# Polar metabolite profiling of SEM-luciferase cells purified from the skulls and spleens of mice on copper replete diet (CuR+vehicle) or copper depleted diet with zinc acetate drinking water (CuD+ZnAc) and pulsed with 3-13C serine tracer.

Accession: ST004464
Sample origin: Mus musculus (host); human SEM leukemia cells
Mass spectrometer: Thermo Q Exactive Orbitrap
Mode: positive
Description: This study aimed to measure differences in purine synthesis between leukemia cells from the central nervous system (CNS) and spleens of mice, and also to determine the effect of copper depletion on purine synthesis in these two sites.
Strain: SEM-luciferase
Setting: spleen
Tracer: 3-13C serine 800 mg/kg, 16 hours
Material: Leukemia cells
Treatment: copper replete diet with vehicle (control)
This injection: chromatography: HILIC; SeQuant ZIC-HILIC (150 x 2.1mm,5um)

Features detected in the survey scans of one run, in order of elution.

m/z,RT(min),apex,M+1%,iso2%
153.113,1.32,1.5e5,-,-
222.146,1.32,1.2e5,-,-
522.218,1.32,1.2e5,-,-
259.081,1.32,9.9e4,-,-
238.176,1.32,9.0e4,-,-
115.050,1.32,8.8e4,-,-
98.071,1.34,7.9e5,-,-
266.165,1.34,1.7e5,-,-
146.925,1.34,1.1e5,-,-
244.083,1.34,1.0e5,-,-
368.148,1.34,9.5e4,-,-
126.102,1.36,4.0e5,-,-
99.091,1.36,1.2e5,-,-
224.161,1.38,8.8e4,-,-
144.927,1.40,1.2e6,-,-
250.172,1.42,4.1e5,-,-
357.130,1.42,2.6e5,-,-
411.355,1.44,1.6e5,-,-
301.129,1.44,1.1e5,-,-
280.091,1.44,9.5e4,-,-
504.330,1.46,2.3e5,-,-
270.308,1.46,1.4e5,-,-
228.119,1.46,1.1e5,-,-
123.091,1.46,1.1e5,-,-
299.150,1.46,1.0e5,-,-
145.097,1.48,9.6e4,-,-
150.112,1.52,9.2e4,-,-
446.360,1.52,9.0e4,-,-
286.088,1.54,1.0e5,-,-
115.050,1.56,9.7e4,-,-
99.055,1.56,9.4e4,-,-
302.221,1.56,8.8e4,-,-
120.044,1.57,9.5e4,-,-
136.075,1.57,8.9e4,-,-
333.321,1.59,9.3e4,-,-
126.102,1.61,2.1e5,-,-
766.539,1.65,1.3e6,54,-
838.527,1.65,1.3e6,49,-
909.518,1.65,1.2e6,59,-
840.543,1.65,1.0e6,43,24
577.485,1.65,1.0e6,47,-
337.259,1.65,7.1e5,-,-
810.493,1.65,6.6e5,63,-
339.273,1.65,6.3e5,-,-
771.483,1.65,5.1e5,-,-
361.257,1.65,3.6e5,-,-
884.514,1.65,3.5e5,-,-
862.529,1.65,3.4e5,-,-
675.643,1.65,3.4e5,-,-
858.495,1.65,3.1e5,-,-
864.544,1.65,3.1e5,-,-
832.480,1.65,3.0e5,-,-
429.264,1.65,3.0e5,-,-
793.551,1.65,2.9e5,-,-
387.270,1.65,2.2e5,-,-
814.527,1.67,1.3e6,54,-
902.547,1.67,1.1e6,54,-
887.535,1.67,9.9e5,61,25
816.541,1.67,6.4e5,55,-
603.499,1.67,5.9e5,-,-
834.496,1.67,5.7e5,65,-
786.495,1.67,4.7e5,52,-
885.519,1.67,4.3e5,86,-
860.514,1.67,4.0e5,53,-
625.484,1.67,3.7e5,-,-
443.279,1.67,3.7e5,-,-
601.484,1.67,2.9e5,-,-
298.335,1.67,2.4e5,-,-
605.515,1.67,2.1e5,-,-
795.484,1.67,1.6e5,-,-
930.398,1.69,1.2e6,54,-
876.528,1.69,5.3e5,51,-
87.173,1.69,4.4e5,-,-
808.480,1.69,4.2e5,-,-
599.468,1.69,3.4e5,-,-
863.534,1.69,3.2e5,-,-
660.521,1.69,2.4e5,-,-
87.399,1.71,1.2e6,-,-
902.366,1.71,1.2e6,65,24
880.560,1.71,9.2e5,58,-
943.395,1.71,7.1e5,45,-
885.339,1.71,6.9e5,46,-
878.543,1.71,6.7e5,-,-
784.479,1.71,4.9e5,62,-
658.505,1.71,4.9e5,-,-
749.499,1.71,4.8e5,-,-
762.497,1.71,4.5e5,-,-
772.488,1.71,3.5e5,-,-
533.316,1.71,3.2e5,-,-
907.502,1.71,3.1e5,-,-
682.329,1.71,3.0e5,-,-
326.364,1.71,3.0e5,-,-
918.344,1.71,2.9e5,-,-
750.511,1.73,1.3e6,-,-
745.524,1.73,1.1e6,-,-
616.142,1.73,6.9e5,-,-
716.489,1.73,5.7e5,-,-
654.297,1.73,4.3e5,-,-
774.509,1.73,3.6e5,-,-
589.132,1.73,3.0e5,-,-
